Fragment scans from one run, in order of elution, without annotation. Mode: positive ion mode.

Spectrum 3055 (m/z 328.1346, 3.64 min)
(60.056, 10000), (43.028, 707)
(196.082, 707)

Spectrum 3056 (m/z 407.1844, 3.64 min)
(154.121, 10000)

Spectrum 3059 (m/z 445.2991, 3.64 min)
(285.039, 10000), (86.097, 6665)
(177.039, 6665), (179.036, 6665)
(213.156, 6665), (283.054, 6665)
(336.052, 6665), (338.039, 6665)
(179.051, 3333), (185.155, 3333)
(185.168, 3333), (230.032, 3333)
(230.045, 3333), (230.069, 3333)
(232.029, 3333), (232.042, 3333)
(283.063, 3333), (285.046, 3333)
(287.033, 3333), (340.031, 3333)

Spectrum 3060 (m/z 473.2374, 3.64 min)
(285.053, 10000), (338.052, 10000)
(137.041, 5000), (179.045, 5000)
(183.109, 5000), (342.040, 5000)

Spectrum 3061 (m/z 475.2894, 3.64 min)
(183.147, 10000), (70.062, 6665)
(120.088, 6665), (261.176, 6665)
(265.152, 6665), (211.140, 3333)
(217.132, 3333), (358.228, 3333)
(439.097, 3333)

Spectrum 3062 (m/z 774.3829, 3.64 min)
(508.265, 10000), (774.387, 10000)

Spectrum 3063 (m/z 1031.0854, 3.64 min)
(711.040, 10000), (712.060, 10000)
(713.088, 10000), (738.558, 10000)
(791.566, 10000)

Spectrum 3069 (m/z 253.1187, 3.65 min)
(120.080, 10000)

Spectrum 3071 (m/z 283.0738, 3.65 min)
(136.056, 10000), (134.062, 5000)
(122.054, 2500), (136.069, 2500)
(137.000, 2500), (151.090, 2500)
(180.047, 2500)

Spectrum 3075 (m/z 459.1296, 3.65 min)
(137.044, 10000)

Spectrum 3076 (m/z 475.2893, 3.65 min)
(183.143, 10000), (265.158, 6665)
(70.061, 3333), (169.140, 3333)
(211.136, 3333), (287.156, 3333)
(344.046, 3333)

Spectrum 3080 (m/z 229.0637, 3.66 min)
(85.008, 10000), (126.033, 10000)
(126.039, 10000), (70.063, 5000)

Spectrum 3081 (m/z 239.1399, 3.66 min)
(222.109, 10000), (86.092, 5000)
(124.070, 5000), (133.057, 5000)
(194.117, 5000), (222.126, 5000)

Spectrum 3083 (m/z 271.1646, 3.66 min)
(137.044, 10000), (138.041, 5000)
(139.042, 5000), (125.066, 2500)
(138.059, 2500), (235.072, 2500)

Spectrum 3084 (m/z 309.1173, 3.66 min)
(207.090, 10000), (120.066, 6665)
(40.959, 3333), (80.947, 3333)
(120.083, 3333), (136.079, 3333)
(162.093, 3333), (193.073, 3333)

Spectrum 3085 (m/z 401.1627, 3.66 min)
(298.132, 10000), (298.159, 10000)
(185.166, 6665), (265.156, 6665)
(309.108, 6665), (86.093, 3333)
(115.079, 3333), (207.082, 3333)
(213.169, 3333), (241.161, 3333)
(302.141, 3333), (309.128, 3333)
(368.160, 3333)

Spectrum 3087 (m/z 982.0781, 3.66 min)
(715.074, 10000), (661.058, 6665)
(713.061, 6665), (606.052, 3333)
(607.049, 3333), (607.073, 3333)
(608.078, 3333), (658.052, 3333)
(660.094, 3333), (678.389, 3333)
(679.078, 3333)

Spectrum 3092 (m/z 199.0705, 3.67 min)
(109.079, 10000)

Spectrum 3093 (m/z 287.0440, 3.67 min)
(241.093, 10000), (195.068, 6665)
(110.042, 3333), (167.083, 3333)
(175.023, 3333), (177.059, 3333)
(195.082, 3333), (211.065, 3333)
(223.070, 3333), (223.084, 3333)

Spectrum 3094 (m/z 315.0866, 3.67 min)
(181.061, 10000), (241.085, 10000)
(251.070, 10000), (251.079, 10000)
(57.037, 5000), (57.068, 5000)
(70.063, 5000), (97.020, 5000)
(137.043, 5000), (137.054, 5000)
(140.083, 5000), (223.067, 5000)
(227.067, 5000), (239.073, 5000)
(240.089, 5000), (253.078, 5000)
(255.065, 5000), (279.063, 5000)

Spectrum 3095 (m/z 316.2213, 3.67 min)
(86.100, 10000), (134.062, 6001)
(241.078, 3999), (69.069, 2000)
(85.025, 2000), (134.070, 2000)
(212.064, 2000), (224.087, 2000)
(235.057, 2000), (241.091, 2000)
(253.078, 2000), (253.093, 2000)
(258.072, 2000)

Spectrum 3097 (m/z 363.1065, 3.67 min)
(71.033, 10000), (235.061, 10000)
(273.081, 10000), (281.071, 10000)

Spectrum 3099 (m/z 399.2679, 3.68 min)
(250.098, 10000), (296.259, 10000)
(56.047, 5000), (111.036, 5000)
(136.056, 5000), (189.041, 5000)
(238.252, 5000)

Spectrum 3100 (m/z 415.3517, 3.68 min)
(86.096, 10000), (115.082, 10000)
(115.096, 10000), (119.083, 10000)
(137.052, 10000), (143.121, 10000)
(171.112, 10000), (72.075, 5000)
(119.090, 5000), (157.125, 5000)
(184.078, 5000), (203.138, 5000)
(227.141, 5000), (302.137, 5000)
(302.163, 5000)

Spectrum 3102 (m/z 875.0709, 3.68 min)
(554.061, 10000), (553.059, 5317)
(552.058, 3987), (554.078, 3987)
(555.034, 3987), (556.054, 3987)
(578.548, 3987), (552.029, 2659)
(555.087, 2659), (579.566, 2659)
(580.544, 2659), (582.567, 2659)
(608.068, 2659), (473.539, 1329)
(524.566, 1329), (528.558, 1329)
(551.085, 1329), (553.092, 1329)
(554.554, 1329), (579.549, 1329)
(581.536, 1329), (581.563, 1329)
(606.039, 1329), (606.077, 1329)
(607.049, 1329), (609.052, 1329)

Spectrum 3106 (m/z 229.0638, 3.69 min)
(126.033, 10000), (155.071, 10000)

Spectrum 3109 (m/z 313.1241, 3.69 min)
(137.046, 10000), (45.049, 2238)
(45.040, 1492), (267.056, 746)

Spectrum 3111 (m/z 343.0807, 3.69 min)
(301.063, 10000), (70.064, 6665)
(255.051, 6665), (255.065, 6665)
(301.082, 6665), (71.062, 3333)
(181.057, 3333), (199.071, 3333)
(209.046, 3333), (227.062, 3333)
(227.079, 3333), (230.154, 3333)
(237.037, 3333), (240.221, 3333)
(241.034, 3333), (246.118, 3333)
(251.059, 3333), (251.072, 3333)
(279.065, 3333), (283.056, 3333)
(325.084, 3333)

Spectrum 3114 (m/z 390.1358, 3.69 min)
(137.057, 10000), (137.064, 6001)
(209.063, 6001), (107.045, 3999)
(119.044, 3999), (167.046, 3999)
(177.052, 3999), (88.061, 2000)
(177.037, 2000), (186.091, 2000)
(191.044, 2000), (230.041, 2000)
(263.082, 2000), (299.111, 2000)

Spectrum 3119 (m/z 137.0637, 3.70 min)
(94.064, 10000), (92.047, 4209)
(78.033, 3616), (93.057, 1544)
(65.037, 1178), (119.034, 1038)
(110.035, 806), (53.038, 782)
(79.041, 669), (67.057, 619)
(80.050, 532), (82.040, 528)

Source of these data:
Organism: Homo sapiens
Instrument: ABI Sciex 6600 TripleTOF
Genotype: circLARP2 knockout
Material: Cultured cells
Strain: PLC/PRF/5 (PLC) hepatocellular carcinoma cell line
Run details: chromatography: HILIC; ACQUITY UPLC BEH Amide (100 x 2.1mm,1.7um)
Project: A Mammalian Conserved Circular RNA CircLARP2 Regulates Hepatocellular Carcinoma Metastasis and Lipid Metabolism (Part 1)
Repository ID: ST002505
